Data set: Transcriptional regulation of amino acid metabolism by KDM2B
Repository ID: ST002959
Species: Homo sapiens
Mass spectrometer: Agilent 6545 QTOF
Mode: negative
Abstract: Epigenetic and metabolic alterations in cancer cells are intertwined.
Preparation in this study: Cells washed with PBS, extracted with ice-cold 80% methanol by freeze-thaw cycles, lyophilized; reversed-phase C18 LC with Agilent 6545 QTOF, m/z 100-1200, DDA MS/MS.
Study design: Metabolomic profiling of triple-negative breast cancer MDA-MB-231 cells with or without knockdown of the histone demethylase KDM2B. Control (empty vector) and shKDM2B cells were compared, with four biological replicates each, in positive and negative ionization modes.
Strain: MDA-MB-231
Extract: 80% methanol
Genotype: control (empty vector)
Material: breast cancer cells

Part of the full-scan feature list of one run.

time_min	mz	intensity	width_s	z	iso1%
10.62	285.0167	6.4e4	63	-	-
10.63	258.1714	1.1e5	4	-	-
10.63	281.0056	5.3e4	35	-	-
10.63	377.0437	4.5e4	29	-	-
10.66	257.1397	1.5e5	14	-	-
10.66	321.0176	9.8e4	75	1	10
10.66	185.0812	7.6e4	5	1	13
10.66	202.0185	6.7e4	10	-	-
10.67	191.0341	8.4e4	6	-	-
10.67	677.3446	7.5e4	5	2	63
10.67	511.1330	4.7e4	4	1	27
10.67	459.0113	3.9e4	4	-	-
10.69	229.1440	1.7e5	5	-	-
10.69	680.3176	1.5e5	5	2	72
10.69	880.9242	8.9e4	5	2	91
10.69	324.9930	7.2e4	16	-	-
10.72	271.0010	1.2e5	53	-	-
10.72	365.0246	1.2e5	60	-	-
10.72	281.0449	5.6e4	3	-	-
10.74	475.1829	1.2e5	4	1	22
10.74	526.1320	9.0e4	4	1	22
10.74	353.0241	7.5e4	32	1	16
10.74	317.0068	6.6e4	18	-	-
10.74	343.0223	3.8e4	68	-	-
10.76	319.0020	1.1e5	4	-	-
10.77	300.9917	8.7e4	4	-	-
10.77	202.0376	5.1e4	3	-	-
10.78	735.8659	1.6e5	4	2	87
10.80	343.0031	5.0e4	5	-	-
10.80	377.0249	3.7e4	3	-	-
10.81	255.0697	1.6e5	4	1	15
10.82	360.2391	1.0e5	5	1	20
10.83	365.1177	3.6e5	4	1	19
10.83	317.0070	6.0e4	5	-	-
10.85	716.3620	7.1e4	4	1	49
10.86	301.0120	8.5e4	2	-	-
10.86	202.0185	6.6e4	16	-	-
10.87	259.1184	4.9e4	9	-	-
10.87	459.0113	3.7e4	10	-	-
10.87	526.1317	3.7e4	4	-	-
10.88	229.0535	1.3e5	6	-	-
10.88	941.4404	1.3e5	5	1	46
10.88	269.0217	5.2e4	3	-	-
10.89	723.4292	9.4e4	5	1	42
10.90	325.0127	6.6e4	11	-	-
10.91	461.0264	4.1e4	6	-	-
10.92	821.4194	1.6e5	4	1	52
10.92	259.1550	6.4e4	4	-	-
10.93	333.0185	1.3e5	132	-	-
10.93	381.0189	1.1e5	279	-	-
10.93	395.0348	5.7e4	106	-	-
10.93	377.0439	4.2e4	10	-	-
10.93	154.9916	4.1e4	165	-	-
10.93	265.9948	3.8e4	34	-	-
10.94	490.0879	1.2e5	4	-	-
10.94	300.9917	9.5e4	13	-	-
10.94	292.0492	8.4e4	405	-	-
10.94	492.0844	4.2e4	5	-	-
10.94	215.0415	4.0e4	14	-	-
10.94	407.0352	3.9e4	60	-	-
10.95	238.9946	1.8e5	35	-	-
10.95	254.0306	1.1e5	4	-	-
10.95	909.2289	1.0e5	4	1	45
10.95	367.0032	9.8e4	162	-	-
10.95	363.0291	7.5e4	164	-	-
10.95	538.0635	7.3e4	4	-	-
10.95	207.0292	4.1e4	9	-	-
10.95	508.0324	4.0e4	6	-	-
10.96	321.0570	1.1e5	12	-	-
10.96	194.9879	1.0e5	262	-	-
10.96	376.1340	1.0e5	4	-	-
10.96	242.9854	7.7e4	19	-	-
10.97	323.0139	3.4e5	201	-	-
10.97	339.0084	1.6e5	133	-	-
10.97	526.1662	1.3e5	6	1	29
10.97	365.0243	1.1e5	9	1	15
10.97	353.0045	9.0e4	10	-	-
10.97	423.1245	7.6e4	3	1	21
10.97	298.9961	6.4e4	58	-	-
10.97	171.1019	4.4e4	14	-	-
10.98	315.0278	8.1e4	141	-	-
10.98	292.9866	7.0e4	27	-	-
10.98	469.0134	5.0e4	77	-	-
10.98	409.0505	4.9e4	22	-	-
10.99	224.0710	4.6e4	5	-	-
10.99	356.0237	4.1e4	135	-	-
11.00	246.9810	1.6e5	28	-	-
11.00	255.0262	1.3e5	59	1	11
11.01	228.9896	6.0e4	22	-	-
11.02	310.9971	1.1e5	45	-	-
11.02	162.9815	4.6e4	237	-	-
11.03	144.9908	1.3e5	357	-	-
11.03	288.9917	9.3e4	14	-	-
11.03	768.8529	9.3e4	4	2	86
11.03	287.0324	8.8e4	5	-	-
11.03	313.0120	7.3e4	121	-	-
11.03	347.0334	7.1e4	112	-	-
11.04	284.9966	6.6e4	8	-	-
11.04	259.1184	4.3e4	6	-	-
11.09	250.9944	7.3e4	76	-	-
11.09	357.1015	4.6e4	6	-	-
11.10	245.1396	2.2e5	4	-	-
11.10	222.9993	1.1e5	62	-	-
11.10	287.1402	8.8e4	4	1	17
11.10	224.9945	8.4e4	88	-	-
11.10	377.0437	4.7e4	5	-	-
11.11	407.0351	3.8e4	8	-	-
11.11	315.0271	7.0e4	4	-	-
11.11	267.0066	6.0e4	43	-	-
11.11	423.1239	5.7e4	4	1	12
11.12	243.1603	7.0e4	6	1	19
11.13	259.1550	7.8e4	5	-	-
11.14	281.0052	5.3e4	32	-	-
11.14	207.1020	4.2e4	2	-	-
11.14	200.9973	4.0e4	50	-	-
11.15	227.1283	8.5e4	5	1	14
11.16	197.0025	4.7e4	65	-	-
11.17	1154.2095	6.7e4	6	3	174
11.18	315.0079	6.9e4	4	1	10
11.18	459.0113	4.3e4	5	-	-
11.19	273.1346	9.9e4	5	-	-
11.20	160.9756	5.0e4	4	-	-
11.20	257.0019	4.8e4	57	-	-
11.21	303.0077	1.1e5	104	-	-
11.21	185.0812	5.0e4	3	-	-
11.21	345.1556	3.7e4	6	-	-
11.22	294.9823	2.9e5	21	1	8
11.22	273.0169	2.9e5	227	-	-
11.24	207.0040	5.2e4	8	-	-
11.25	258.1714	1.2e5	5	-	-
11.25	215.0415	3.8e4	12	-	-
11.25	255.1604	3.6e4	5	-	-
11.27	365.0244	1.1e5	10	-	-
11.27	377.0249	5.0e4	23	-	-
11.27	461.1926	4.5e4	12	1	25
11.27	409.0506	3.8e4	16	-	-
11.28	267.0773	2.0e5	5	-	-
11.28	236.0959	1.3e5	5	-	-
11.28	697.8721	1.0e5	4	2	79
11.28	206.0497	4.1e4	10	-	-
11.29	303.0551	1.8e5	5	-	-
11.29	120.0441	1.1e5	5	-	-
11.31	186.9977	5.6e4	10	-	-
11.31	206.0166	4.5e4	56	-	-
11.31	406.9971	4.3e4	6	-	-
11.32	351.0087	1.9e5	169	-	-
11.32	399.0095	1.3e5	175	-	-
11.32	300.9916	1.2e5	136	-	-
11.32	395.0345	6.2e4	22	1	18
11.35	713.4022	1.2e5	5	1	33
11.35	214.9931	3.8e4	15	-	-
11.35	311.0133	6.8e4	28	-	-
11.37	257.1398	3.1e5	4	1	14
11.37	102.9553	1.4e5	383	-	-
11.37	289.0084	9.1e4	17	-	-
11.37	725.4358	8.5e4	5	-	-
11.38	368.9998	1.7e5	68	1	13
11.38	229.0088	6.1e4	24	-	-
11.39	320.9984	1.1e5	33	-	-
11.39	259.1183	5.3e4	6	-	-
11.39	271.1556	4.7e4	20	1	17
11.40	161.0445	6.4e4	14	-	-
11.40	207.0292	3.8e4	4	-	-
11.41	389.1816	6.6e4	5	1	22
11.42	187.0966	7.0e4	12	-	-
11.43	324.9931	9.5e4	49	-	-
11.43	376.9863	6.8e4	5	-	-
11.43	287.1978	3.8e4	4	-	-
11.45	185.1176	7.9e4	5	1	13
11.45	293.0039	5.6e4	35	-	-
11.46	215.1282	5.2e4	3	-	-
11.47	221.1289	2.4e5	5	1	12
11.47	173.0447	9.4e4	146	-	-
11.47	192.9885	6.1e4	23	-	-
11.47	178.1226	6.1e4	6	-	-
11.47	267.1351	5.9e4	5	1	17
11.47	461.0071	4.9e4	20	-	-
11.47	315.1816	3.9e4	14	-	-
11.48	319.0382	1.4e5	47	-	-
11.48	367.0200	9.2e4	11	-	-
11.48	302.0308	4.8e4	6	-	-
11.49	223.0968	2.4e5	4	1	15
11.49	346.0569	3.7e4	113	-	-
11.51	247.0281	1.2e5	20	-	-
11.51	267.0061	7.2e4	70	-	-
11.51	459.0480	5.6e4	55	-	-
11.51	374.0136	4.9e4	114	-	-
11.51	501.0202	4.7e4	70	-	-
11.51	483.0288	4.3e4	55	-	-
11.51	207.0460	4.1e4	8	-	-
11.52	273.1346	6.5e4	6	-	-
11.52	259.1550	4.3e4	5	1	17
11.53	381.1675	1.2e5	6	1	21
11.53	345.0177	6.1e4	85	-	-
11.54	342.0074	4.4e4	79	-	-
11.54	479.0350	4.0e4	2	-	-
11.54	338.1615	3.7e4	8	-	-
11.55	300.0628	1.6e5	5	-	-
11.55	336.0394	1.1e5	5	-	-
11.55	271.1556	5.1e4	6	1	25
